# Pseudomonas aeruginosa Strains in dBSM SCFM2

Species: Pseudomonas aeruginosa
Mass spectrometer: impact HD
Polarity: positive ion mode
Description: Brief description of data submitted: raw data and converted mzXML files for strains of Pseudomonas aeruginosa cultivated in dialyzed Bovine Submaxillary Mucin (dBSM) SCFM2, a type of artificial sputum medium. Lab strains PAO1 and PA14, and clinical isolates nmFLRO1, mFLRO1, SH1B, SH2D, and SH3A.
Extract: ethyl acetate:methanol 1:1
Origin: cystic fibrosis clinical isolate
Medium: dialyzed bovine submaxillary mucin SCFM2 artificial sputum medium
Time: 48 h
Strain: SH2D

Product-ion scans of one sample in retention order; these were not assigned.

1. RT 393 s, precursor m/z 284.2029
strong (>30%): 159.0664 185.0831 284.2013
medium (5-30%): 98.9859 172.0760 199.1017

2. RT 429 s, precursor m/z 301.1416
strong (>30%): 159.0684 172.0731
medium (5-30%): 97.0629 130.0655 244.1677

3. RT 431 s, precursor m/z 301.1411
strong (>30%): 159.0691 172.0752
medium (5-30%): 102.0896 116.0495

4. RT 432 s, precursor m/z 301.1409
strong (>30%): 67.0526 130.0586 160.0717 184.0775 201.1273 255.1668

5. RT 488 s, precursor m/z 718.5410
strong (>30%): 575.4999 577.5134
medium (5-30%): 109.0983 135.1166 149.1345 200.9527 239.2338 265.2494 308.2927 310.9225 339.2872 378.9064
weak (<5%): 83.0854 121.0992 137.1343 226.9511 280.2638 454.2917

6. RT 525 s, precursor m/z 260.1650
strong (>30%): 175.0634 260.1662
weak (<5%): 147.0659

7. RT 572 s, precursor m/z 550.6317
strong (>30%): 550.6265
weak (<5%): 174.9546 197.0807 216.9399 298.3439 309.2777 481.2576 548.6190

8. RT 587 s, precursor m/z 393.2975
strong (>30%): 149.0231 393.2934
medium (5-30%): 184.8894 322.1316

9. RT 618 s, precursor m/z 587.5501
strong (>30%): 587.5419
weak (<5%): 90.9772 123.0498 135.0025 147.1183 164.9369 183.0674 200.9531 216.9224 256.9127 300.3056 329.1374 339.8997 455.2410 519.3289 529.4610 556.3287 584.8922 585.4040

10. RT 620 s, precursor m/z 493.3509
strong (>30%): 127.1094 327.2469 493.3438
medium (5-30%): 89.0583 120.0570 153.0865 184.8861 201.1495 213.0273 270.8494 349.2312 491.3159
weak (<5%): 110.0789 360.1888 365.1806 435.2797

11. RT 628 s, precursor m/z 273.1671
strong (>30%): 273.1659
medium (5-30%): 106.0840 136.0058 150.0676 159.0726 171.0993 256.2594
weak (<5%): 238.1545

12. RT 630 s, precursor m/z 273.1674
strong (>30%): 273.1650
medium (5-30%): 150.0636 163.0995
weak (<5%): 131.0858 231.1265

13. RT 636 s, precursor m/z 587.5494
strong (>30%): 587.5466
weak (<5%): 135.0037 163.0247 179.0551 214.9739 245.9884 284.2867 291.1558 315.0014 329.1597 520.2667 527.2836 552.3343 554.3694 585.4380 585.5336

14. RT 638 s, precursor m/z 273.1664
strong (>30%): 273.1673
medium (5-30%): 100.0749 148.0889 159.0712 230.1356
weak (<5%): 255.2515

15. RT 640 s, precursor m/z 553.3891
strong (>30%): 313.1825 551.6348 553.3926
medium (5-30%): 263.2001 314.1866 550.6330

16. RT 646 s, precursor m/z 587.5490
strong (>30%): 587.5515
medium (5-30%): 521.3826
weak (<5%): 135.0039 137.0605 158.9654 197.0802 210.9922 229.0056 243.9468 255.1258 270.9777 272.1193 296.2403 327.2636 355.2896 377.2671 456.7328 554.3709 585.5237 586.0439

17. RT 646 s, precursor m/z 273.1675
strong (>30%): 273.1679
medium (5-30%): 100.0775 148.0871 159.0667 188.0657 230.1395
weak (<5%): 119.9736

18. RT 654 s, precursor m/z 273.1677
strong (>30%): 273.1690
medium (5-30%): 150.1056 172.0739 230.1440 231.1277
weak (<5%): 88.0773 205.1702 211.2077

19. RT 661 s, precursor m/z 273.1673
strong (>30%): 273.1655
medium (5-30%): 88.0764 148.0856 172.0701 213.1364 230.1425
weak (<5%): 100.0753 106.0862

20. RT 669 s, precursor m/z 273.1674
strong (>30%): 88.0736 150.0615 207.0919 231.1343 243.1159 254.2446 256.2622

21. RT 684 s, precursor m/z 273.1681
strong (>30%): 273.1666
medium (5-30%): 86.0641 119.0852 148.0923 172.0747 256.2625
weak (<5%): 159.0703 207.0195 230.1436

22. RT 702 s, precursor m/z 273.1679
strong (>30%): 273.1651
medium (5-30%): 148.0847 159.0663 230.1368
weak (<5%): 102.0870

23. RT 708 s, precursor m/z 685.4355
strong (>30%): 179.0672 200.9499 218.9171 237.1108 240.9690 345.1465 390.2092 537.3891 638.3157 669.4319 674.1532 683.5411

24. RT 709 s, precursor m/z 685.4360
strong (>30%): 685.4337
weak (<5%): 684.5602

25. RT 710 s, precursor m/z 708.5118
strong (>30%): 495.2660 551.3258 607.3902 608.3920 663.4500
medium (5-30%): 439.2030 496.2680
weak (<5%): 383.1395 553.3362 708.5084

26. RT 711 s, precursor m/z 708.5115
strong (>30%): 495.2640 551.3259 607.3881 608.3918 663.4499 664.4544
medium (5-30%): 439.1993 609.3939 665.4563
weak (<5%): 553.3320 708.5117

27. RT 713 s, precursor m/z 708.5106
strong (>30%): 495.2603 551.3208 607.3836 608.3868 663.4454
medium (5-30%): 439.1979 496.2652 552.3243 553.3331
weak (<5%): 200.9512 440.2085 497.2679 708.5026
